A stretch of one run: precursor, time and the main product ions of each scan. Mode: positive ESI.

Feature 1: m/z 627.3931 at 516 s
MZ | norm. int.
----- | -----
90.976 | 41
158.964 | 33
200.949 | 28
216.918 | 48
218.919 | 40
226.947 | 67
238.926 | 25
311.290 | 22
542.011 | 29
607.713 | 36
623.879 | 30
624.029 | 122
627.393 | 1000

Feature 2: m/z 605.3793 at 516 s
MZ | norm. int.
----- | -----
200.950 | 40
216.918 | 6
226.950 | 7
311.290 | 17
404.909 | 9
602.356 | 7
605.379 | 1000

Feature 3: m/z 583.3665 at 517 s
MZ | norm. int.
----- | -----
128.952 | 6
174.949 | 6
252.871 | 6
311.290 | 20
583.366 | 1000

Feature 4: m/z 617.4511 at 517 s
MZ | norm. int.
----- | -----
393.969 | 40
413.967 | 26
415.964 | 30
457.979 | 23
475.982 | 30
477.983 | 68
540.000 | 206
558.010 | 52
583.365 | 258
583.867 | 172
584.370 | 83
614.375 | 41
614.877 | 35
617.451 | 1000

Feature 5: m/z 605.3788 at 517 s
MZ | norm. int.
----- | -----
200.949 | 441
336.920 | 42
602.364 | 72
605.377 | 1000

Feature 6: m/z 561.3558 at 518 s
MZ | norm. int.
----- | -----
90.976 | 8
311.290 | 33
312.292 | 5
561.353 | 1000

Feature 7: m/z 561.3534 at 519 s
MZ | norm. int.
----- | -----
158.958 | 7
311.288 | 26
312.290 | 6
559.508 | 11
561.353 | 1000

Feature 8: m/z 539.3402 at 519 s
MZ | norm. int.
----- | -----
64.975 | 6
200.949 | 40
216.919 | 8
311.291 | 28
312.292 | 12
539.340 | 1000

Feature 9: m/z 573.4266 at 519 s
MZ | norm. int.
----- | -----
252.877 | 50
539.339 | 1000
539.842 | 767
540.343 | 245
540.845 | 39
541.351 | 84
570.346 | 34
571.344 | 50
573.427 | 820

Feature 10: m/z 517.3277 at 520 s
MZ | norm. int.
----- | -----
128.951 | 7
311.290 | 34
517.327 | 1000

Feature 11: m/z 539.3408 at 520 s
MZ | norm. int.
----- | -----
64.977 | 18
158.961 | 14
200.949 | 100
216.917 | 15
282.270 | 16
311.293 | 52
312.292 | 11
537.331 | 11
539.340 | 1000

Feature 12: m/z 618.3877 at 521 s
MZ | norm. int.
----- | -----
289.941 | 30
331.948 | 45
351.954 | 51
353.954 | 25
393.968 | 63
413.970 | 33
415.967 | 70
455.976 | 50
475.987 | 94
477.983 | 100
539.999 | 278
541.002 | 29
558.005 | 81
618.387 | 1000

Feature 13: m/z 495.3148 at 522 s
MZ | norm. int.
----- | -----
80.944 | 8
90.974 | 9
158.961 | 23
184.886 | 26
226.947 | 16
242.841 | 8
311.287 | 13
495.314 | 1000

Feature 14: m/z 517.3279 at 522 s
MZ | norm. int.
----- | -----
128.951 | 62
252.870 | 51
311.292 | 45
517.326 | 1000

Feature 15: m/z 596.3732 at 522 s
MZ | norm. int.
----- | -----
128.947 | 17
158.959 | 28
190.920 | 20
200.949 | 101
252.873 | 20
311.291 | 22
312.319 | 16
593.863 | 17
596.371 | 1000

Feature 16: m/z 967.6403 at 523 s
MZ | norm. int.
----- | -----
90.977 | 10
158.960 | 13
200.948 | 7
216.919 | 6
226.948 | 30
228.957 | 5
307.258 | 7
312.296 | 9
352.892 | 7
488.880 | 6
964.082 | 6
964.609 | 7
965.630 | 15
967.640 | 1000

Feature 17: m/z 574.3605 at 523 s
MZ | norm. int.
----- | -----
90.974 | 8
128.951 | 7
216.918 | 6
242.845 | 8
337.308 | 8
338.323 | 6
574.360 | 1000

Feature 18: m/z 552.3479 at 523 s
MZ | norm. int.
----- | -----
337.303 | 11
550.617 | 23
552.347 | 1000

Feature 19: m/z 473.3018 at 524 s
MZ | norm. int.
----- | -----
158.957 | 238
184.884 | 276
200.948 | 653
471.324 | 224
473.301 | 1000

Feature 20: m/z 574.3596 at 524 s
MZ | norm. int.
----- | -----
200.950 | 114
242.845 | 49
252.874 | 75
574.361 | 1000

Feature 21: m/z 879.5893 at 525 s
MZ | norm. int.
----- | -----
877.569 | 7
879.589 | 1000

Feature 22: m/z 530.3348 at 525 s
MZ | norm. int.
----- | -----
119.079 | 7
158.957 | 5
190.921 | 8
200.948 | 37
337.306 | 15
338.307 | 6
530.334 | 1000

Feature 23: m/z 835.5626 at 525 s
MZ | norm. int.
----- | -----
833.547 | 47
835.563 | 1000

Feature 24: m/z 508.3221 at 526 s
MZ | norm. int.
----- | -----
89.058 | 7
337.303 | 8
508.320 | 1000

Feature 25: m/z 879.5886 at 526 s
MZ | norm. int.
----- | -----
158.960 | 15
200.951 | 38
216.921 | 14
226.945 | 46
336.921 | 28
368.884 | 14
404.908 | 16
472.886 | 32
837.504 | 14
838.182 | 22
844.028 | 12
877.560 | 25
879.589 | 1000

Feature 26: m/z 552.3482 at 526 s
MZ | norm. int.
----- | -----
90.974 | 242
184.883 | 182
486.312 | 262
550.619 | 1000
552.354 | 748

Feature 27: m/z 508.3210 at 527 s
MZ | norm. int.
----- | -----
128.950 | 21
283.258 | 22
508.320 | 1000

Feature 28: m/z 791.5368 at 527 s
MZ | norm. int.
----- | -----
789.521 | 52
791.537 | 1000

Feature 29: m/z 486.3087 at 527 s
MZ | norm. int.
----- | -----
90.974 | 179
158.959 | 168
184.886 | 192
216.916 | 120
226.948 | 131
228.228 | 95
283.259 | 125
484.462 | 190
486.307 | 1000

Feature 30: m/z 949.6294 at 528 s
MZ | norm. int.
----- | -----
200.950 | 6
226.947 | 9
949.629 | 1000

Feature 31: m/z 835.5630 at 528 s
MZ | norm. int.
----- | -----
90.974 | 46
158.958 | 84
200.945 | 68
216.917 | 67
226.947 | 298
362.919 | 100
764.477 | 68
768.802 | 55
793.470 | 55
813.490 | 71
832.513 | 116
833.014 | 77
833.539 | 104
835.564 | 1000

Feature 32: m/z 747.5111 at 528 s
MZ | norm. int.
----- | -----
200.947 | 12
745.493 | 8
747.511 | 1000

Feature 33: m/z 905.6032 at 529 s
MZ | norm. int.
----- | -----
226.947 | 8
362.919 | 5
905.604 | 1000

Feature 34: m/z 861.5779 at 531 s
MZ | norm. int.
----- | -----
158.961 | 6
200.948 | 5
226.946 | 14
796.518 | 10
797.014 | 7
837.498 | 10
859.559 | 6
861.578 | 1000

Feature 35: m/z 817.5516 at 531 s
MZ | norm. int.
----- | -----
817.552 | 1000

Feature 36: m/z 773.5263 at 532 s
MZ | norm. int.
----- | -----
226.944 | 8
773.527 | 1000

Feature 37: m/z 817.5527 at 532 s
MZ | norm. int.
----- | -----
216.915 | 21
226.948 | 25
691.421 | 25
749.451 | 17
752.469 | 19
769.131 | 16
769.468 | 20
793.476 | 26
793.810 | 47
794.149 | 22
794.477 | 16
798.150 | 20
815.504 | 15
817.552 | 1000

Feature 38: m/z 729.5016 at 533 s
MZ | norm. int.
----- | -----
307.256 | 8
729.501 | 1000

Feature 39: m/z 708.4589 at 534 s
MZ | norm. int.
----- | -----
140.066 | 45
158.960 | 76
200.949 | 85
307.259 | 50
336.918 | 61
337.301 | 127
338.307 | 93
695.659 | 47
695.905 | 66
705.753 | 55
705.947 | 69
706.516 | 42
706.922 | 63
708.457 | 1000

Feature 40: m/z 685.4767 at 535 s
MZ | norm. int.
----- | -----
158.958 | 5
216.920 | 10
226.946 | 7
670.907 | 5
683.441 | 7
685.475 | 1000

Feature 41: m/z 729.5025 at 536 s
MZ | norm. int.
----- | -----
216.920 | 135
226.948 | 226
252.869 | 85
264.929 | 79
308.256 | 94
320.858 | 134
388.848 | 86
664.420 | 155
710.097 | 85
710.436 | 224
711.105 | 121
725.778 | 78
727.454 | 83
729.496 | 1000

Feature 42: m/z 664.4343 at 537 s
MZ | norm. int.
----- | -----
158.961 | 68
184.880 | 44
200.948 | 205
226.949 | 89
307.260 | 66
311.295 | 51
388.842 | 56
598.382 | 63
598.900 | 59
661.405 | 71
661.910 | 75
662.409 | 158
662.918 | 129
664.432 | 1000

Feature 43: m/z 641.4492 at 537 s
MZ | norm. int.
----- | -----
200.947 | 92
226.946 | 63
283.258 | 173
311.285 | 135
312.289 | 42
370.778 | 42
585.374 | 43
626.870 | 52
627.130 | 58
637.880 | 64
638.130 | 59
639.377 | 71
639.608 | 88
641.451 | 1000

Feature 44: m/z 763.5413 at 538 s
MZ | norm. int.
----- | -----
90.975 | 103
158.961 | 159
200.946 | 97
216.920 | 197
226.947 | 379
352.891 | 153
730.476 | 160
730.977 | 114
739.447 | 271
739.792 | 221
740.119 | 111
761.475 | 82
761.523 | 130
763.542 | 1000

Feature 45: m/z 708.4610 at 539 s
MZ | norm. int.
----- | -----
158.958 | 63
200.947 | 200
216.922 | 60
226.947 | 108
307.255 | 112
676.925 | 80
685.759 | 58
706.426 | 113
706.939 | 84
708.455 | 1000

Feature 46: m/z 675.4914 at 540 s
MZ | norm. int.
----- | -----
200.948 | 45
336.917 | 10
672.394 | 5
673.444 | 6
675.491 | 1000

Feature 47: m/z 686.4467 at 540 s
MZ | norm. int.
----- | -----
158.961 | 87
216.918 | 153
218.916 | 42
226.947 | 186
559.339 | 101
560.328 | 43
642.042 | 44
654.419 | 79
666.082 | 69
667.083 | 44
684.434 | 87
684.928 | 102
686.444 | 1000

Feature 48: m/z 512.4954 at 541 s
MZ | norm. int.
----- | -----
158.959 | 35
184.886 | 83
212.234 | 35
228.225 | 54
242.844 | 34
256.259 | 1000
257.261 | 229
274.268 | 91
283.259 | 894
284.263 | 140
311.284 | 40
510.336 | 223
510.838 | 103
512.495 | 796

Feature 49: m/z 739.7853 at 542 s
MZ | norm. int.
----- | -----
200.949 | 114
216.917 | 34
226.947 | 54
264.929 | 35
307.258 | 44
336.922 | 45
640.039 | 61
640.374 | 68
695.423 | 47
695.761 | 55
725.108 | 34
737.455 | 34
737.488 | 36
739.786 | 1000

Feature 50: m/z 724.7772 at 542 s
MZ | norm. int.
----- | -----
158.961 | 34
200.946 | 76
226.944 | 58
307.265 | 41
320.860 | 25
497.342 | 25
625.363 | 54
625.695 | 125
626.029 | 53
654.409 | 34
680.752 | 41
681.082 | 59
722.451 | 43
724.778 | 1000

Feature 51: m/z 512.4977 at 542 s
MZ | norm. int.
----- | -----
184.886 | 43
228.222 | 36
255.224 | 30
256.259 | 1000
257.263 | 145
274.268 | 68
283.258 | 877
284.262 | 180
285.267 | 27
311.288 | 50
509.316 | 27
510.337 | 334
510.839 | 187
512.495 | 804

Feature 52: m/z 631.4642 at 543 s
MZ | norm. int.
----- | -----
90.974 | 11
128.951 | 9
158.962 | 18
200.949 | 16
226.875 | 16
226.946 | 46
294.860 | 15
346.783 | 9
629.437 | 7
631.467 | 1000

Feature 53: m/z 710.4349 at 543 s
MZ | norm. int.
----- | -----
174.945 | 33
200.949 | 49
232.907 | 24
497.344 | 28
585.387 | 24
610.686 | 112
611.020 | 68
611.348 | 44
666.076 | 36
676.933 | 23
707.443 | 128
707.941 | 30
708.461 | 218
710.435 | 1000

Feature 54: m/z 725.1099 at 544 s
MZ | norm. int.
----- | -----
226.948 | 76
320.858 | 46
453.315 | 41
541.366 | 41
625.371 | 41
625.691 | 68
626.025 | 46
680.751 | 61
681.075 | 75
681.417 | 41
681.751 | 34
685.433 | 31
723.443 | 47
725.109 | 1000

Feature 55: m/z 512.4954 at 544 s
MZ | norm. int.
----- | -----
88.074 | 42
102.089 | 46
184.886 | 37
228.227 | 156
256.259 | 1000
257.262 | 260
258.265 | 28
274.271 | 75
283.258 | 923
284.262 | 216
311.287 | 105
512.494 | 942

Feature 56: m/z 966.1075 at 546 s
MZ | norm. int.
----- | -----
158.961 | 26
200.947 | 14
216.919 | 17
226.946 | 42
307.258 | 22
352.901 | 28
816.481 | 45
816.985 | 23
817.484 | 20
899.562 | 16
900.077 | 26
962.641 | 14
963.646 | 12
966.107 | 1000

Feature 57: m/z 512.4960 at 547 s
MZ | norm. int.
----- | -----
102.089 | 33
184.885 | 79
228.227 | 106
229.231 | 33
242.843 | 40
256.260 | 850
257.264 | 204
274.270 | 51
275.275 | 36
283.259 | 1000
284.261 | 202
311.289 | 58
312.290 | 35
512.494 | 745

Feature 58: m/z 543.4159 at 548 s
MZ | norm. int.
----- | -----
64.977 | 21
158.958 | 15
200.948 | 276
216.916 | 26
226.871 | 13
226.948 | 14
252.872 | 12
256.260 | 16
311.290 | 13
312.293 | 12
540.534 | 19
543.414 | 1000

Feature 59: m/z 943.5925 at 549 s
MZ | norm. int.
----- | -----
90.974 | 17
158.964 | 24
200.949 | 32
226.945 | 68
336.924 | 31
794.471 | 34
795.464 | 25
856.059 | 17
877.555 | 72
878.057 | 95
878.555 | 27
906.575 | 18
941.604 | 19
943.592 | 1000

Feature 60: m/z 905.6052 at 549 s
MZ | norm. int.
----- | -----
158.962 | 18
200.947 | 9
226.948 | 57
362.918 | 11
430.912 | 14
498.890 | 10
834.021 | 12
834.515 | 10
877.549 | 68
878.061 | 25
878.573 | 16
901.573 | 32
902.077 | 18
905.605 | 1000

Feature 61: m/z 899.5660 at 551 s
MZ | norm. int.
----- | -----
158.960 | 61
200.950 | 58
226.947 | 220
352.903 | 70
420.878 | 74
488.880 | 45
556.870 | 42
750.441 | 50
750.944 | 46
833.528 | 73
834.035 | 78
834.539 | 45
862.548 | 47
899.568 | 1000

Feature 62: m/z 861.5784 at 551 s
MZ | norm. int.
----- | -----
90.972 | 7
158.960 | 19
200.949 | 13
226.949 | 35
307.258 | 8
320.859 | 8
388.844 | 9
456.830 | 8
524.813 | 5
833.529 | 26
834.027 | 7
858.065 | 6
861.578 | 1000

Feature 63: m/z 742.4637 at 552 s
MZ | norm. int.
----- | -----
158.958 | 39
200.949 | 198
216.918 | 34
226.944 | 42
227.198 | 45
264.924 | 34
307.257 | 34
336.920 | 102
708.961 | 31
718.769 | 133
719.106 | 141
719.434 | 61
719.778 | 41
742.465 | 1000

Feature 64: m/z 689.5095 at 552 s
MZ | norm. int.
----- | -----
90.974 | 44
158.961 | 89
200.950 | 135
216.918 | 148
218.914 | 44
226.947 | 313
352.887 | 54
653.402 | 40
685.939 | 63
686.446 | 740
686.949 | 556
687.447 | 313
687.945 | 77
689.508 | 1000

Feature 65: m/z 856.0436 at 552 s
MZ | norm. int.
----- | -----
158.960 | 109
200.947 | 114
216.918 | 83
226.948 | 250
310.925 | 110
378.912 | 190
582.873 | 74
706.422 | 133
706.920 | 68
789.509 | 85
818.515 | 125
819.019 | 154
819.526 | 87
856.045 | 1000

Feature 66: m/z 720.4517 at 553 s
MZ | norm. int.
----- | -----
158.960 | 17
174.949 | 30
200.948 | 40
216.918 | 16
226.948 | 39
252.871 | 21
310.831 | 20
310.922 | 19
320.857 | 20
378.909 | 22
683.921 | 20
686.949 | 18
718.768 | 194
720.453 | 1000

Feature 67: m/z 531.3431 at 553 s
MZ | norm. int.
----- | -----
90.975 | 29
158.962 | 44
184.884 | 25
190.918 | 42
192.914 | 26
200.948 | 105
216.918 | 22
226.946 | 26
256.265 | 28
531.342 | 1000

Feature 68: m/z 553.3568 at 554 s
MZ | norm. int.
----- | -----
158.961 | 253
184.883 | 104
216.917 | 220
226.946 | 186
550.620 | 1000
551.623 | 278
553.356 | 440

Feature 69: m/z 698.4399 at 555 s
MZ | norm. int.
----- | -----
90.974 | 10
158.960 | 19
200.948 | 17
226.948 | 48
227.197 | 23
307.264 | 12
362.925 | 10
661.401 | 10
661.913 | 9
664.446 | 9
664.943 | 12
674.746 | 13
675.080 | 17
698.439 | 1000

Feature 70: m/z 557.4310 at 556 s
MZ | norm. int.
----- | -----
90.974 | 55
158.960 | 116
184.884 | 51
216.918 | 107
218.917 | 48
226.947 | 168
554.367 | 151
554.870 | 114
555.374 | 75
557.432 | 1000

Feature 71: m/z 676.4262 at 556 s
MZ | norm. int.
----- | -----
158.960 | 5
200.947 | 67
226.947 | 7
227.196 | 17
336.920 | 17
404.907 | 7
576.335 | 6
656.068 | 11
656.406 | 6
656.735 | 5
674.744 | 60
676.426 | 1000

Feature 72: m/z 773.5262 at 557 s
MZ | norm. int.
----- | -----
90.974 | 8
158.962 | 21
200.948 | 23
216.917 | 9
226.947 | 66
300.893 | 8
362.917 | 19
368.880 | 9
676.425 | 12
704.755 | 7
742.464 | 21
742.972 | 8
748.458 | 10
773.525 | 1000

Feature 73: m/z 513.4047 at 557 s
MZ | norm. int.
----- | -----
80.944 | 32
90.973 | 25
158.960 | 40
184.883 | 87
228.227 | 44
242.842 | 35
256.260 | 254
257.262 | 48
274.269 | 29
283.259 | 283
284.260 | 33
510.340 | 121
510.839 | 41
513.404 | 1000

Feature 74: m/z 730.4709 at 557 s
MZ | norm. int.
----- | -----
200.949 | 604
226.946 | 1000
252.869 | 382
264.923 | 266
320.859 | 642
388.847 | 248
704.101 | 466
704.430 | 557
704.762 | 466
705.094 | 624
727.962 | 256

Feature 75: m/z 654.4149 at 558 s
MZ | norm. int.
----- | -----
227.196 | 20
654.415 | 1000

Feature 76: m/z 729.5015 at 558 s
MZ | norm. int.
----- | -----
200.947 | 7
226.946 | 10
252.874 | 5
320.859 | 9
704.103 | 9
704.435 | 7
704.771 | 6
727.458 | 9
727.956 | 5
729.503 | 1000

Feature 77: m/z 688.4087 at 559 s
MZ | norm. int.
----- | -----
90.975 | 44
158.960 | 92
200.946 | 36
216.919 | 70
218.917 | 44
226.949 | 247
654.416 | 1000
654.915 | 844
655.414 | 302
655.917 | 142
685.427 | 112
685.769 | 37
685.931 | 53
686.445 | 864

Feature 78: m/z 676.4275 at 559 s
MZ | norm. int.
----- | -----
90.974 | 73
158.962 | 177
200.949 | 1000
216.914 | 54
226.948 | 135
268.932 | 60
336.921 | 332
404.902 | 74
408.834 | 54
631.050 | 107
642.921 | 76
673.434 | 63
674.748 | 847
676.428 | 231

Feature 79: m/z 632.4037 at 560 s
MZ | norm. int.
----- | -----
226.947 | 7
227.197 | 21
612.380 | 7
632.404 | 1000

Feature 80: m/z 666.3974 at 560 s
MZ | norm. int.
----- | -----
158.962 | 20
190.922 | 10
200.951 | 42
226.948 | 40
311.291 | 10
326.890 | 10
632.404 | 1000
632.906 | 743
633.404 | 312
633.909 | 90
634.416 | 19
663.420 | 41
664.429 | 64

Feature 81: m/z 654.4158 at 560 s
MZ | norm. int.
----- | -----
200.952 | 122
216.919 | 102
226.949 | 137
244.842 | 64
252.875 | 53
264.928 | 58
612.053 | 54
612.382 | 84
620.412 | 55
650.922 | 63
654.415 | 1000

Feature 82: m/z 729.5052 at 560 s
MZ | norm. int.
----- | -----
90.975 | 161
158.962 | 171
184.886 | 192
200.949 | 238
226.951 | 280
252.864 | 235
320.862 | 522
632.406 | 176
632.903 | 157
698.448 | 404
698.953 | 249
727.453 | 287
727.956 | 428
729.506 | 1000

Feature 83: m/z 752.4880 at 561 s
MZ | norm. int.
----- | -----
158.962 | 61
200.949 | 55
216.922 | 179
226.946 | 216
339.318 | 51
352.895 | 47
632.897 | 74
633.395 | 37
685.485 | 86
686.479 | 39
749.502 | 55
749.976 | 36
750.499 | 54
752.487 | 1000

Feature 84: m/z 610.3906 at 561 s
MZ | norm. int.
----- | -----
200.948 | 12
227.197 | 21
610.390 | 1000

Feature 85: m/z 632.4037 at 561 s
MZ | norm. int.
----- | -----
90.975 | 44
158.961 | 39
174.949 | 17
200.949 | 22
226.947 | 173
227.197 | 17
242.837 | 22
294.863 | 27
362.847 | 24
362.918 | 17
629.398 | 46
629.905 | 22
630.721 | 44
632.403 | 1000

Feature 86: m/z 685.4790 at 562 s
MZ | norm. int.
----- | -----
158.961 | 9
216.922 | 34
218.916 | 21
226.946 | 49
285.006 | 9
341.012 | 10
346.788 | 8
355.062 | 16
359.025 | 18
660.069 | 25
660.410 | 18
660.737 | 15
683.424 | 11
685.477 | 1000

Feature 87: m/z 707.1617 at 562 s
MZ | norm. int.
----- | -----
90.975 | 17
158.964 | 27
174.949 | 20
200.949 | 94
226.947 | 60
336.922 | 22
610.396 | 64
610.900 | 15
611.395 | 21
676.431 | 74
676.930 | 52
703.451 | 21
705.439 | 26
707.160 | 1000

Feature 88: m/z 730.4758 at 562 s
MZ | norm. int.
----- | -----
140.063 | 63
158.960 | 126
200.949 | 167
226.949 | 104
252.874 | 102
253.871 | 46
320.858 | 118
388.848 | 42
610.389 | 92
610.889 | 57
611.396 | 51
727.462 | 44
728.455 | 46
730.472 | 1000

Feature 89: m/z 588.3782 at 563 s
MZ | norm. int.
----- | -----
227.198 | 16
588.378 | 1000

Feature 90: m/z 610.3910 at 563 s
MZ | norm. int.
----- | -----
64.977 | 5
158.960 | 13
200.950 | 140
201.950 | 9
226.950 | 13
227.198 | 26
336.923 | 15
568.025 | 6
607.392 | 7
610.391 | 1000

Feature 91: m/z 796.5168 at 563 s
MZ | norm. int.
----- | -----
158.963 | 36
200.951 | 20
216.918 | 34
218.918 | 14
226.949 | 65
320.858 | 30
588.383 | 15
588.872 | 29
647.389 | 140
647.888 | 76
648.389 | 20
793.146 | 16
793.515 | 16
796.515 | 1000

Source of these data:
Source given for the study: Marine Sediment
Acquired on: impact
This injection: material: marine reef sediment; extract: 50% methanol; method: C18 RP-UHPLC, positive mode, Bruker maXis Impact
Dataset: SEED Sediment Samples Dec 2018
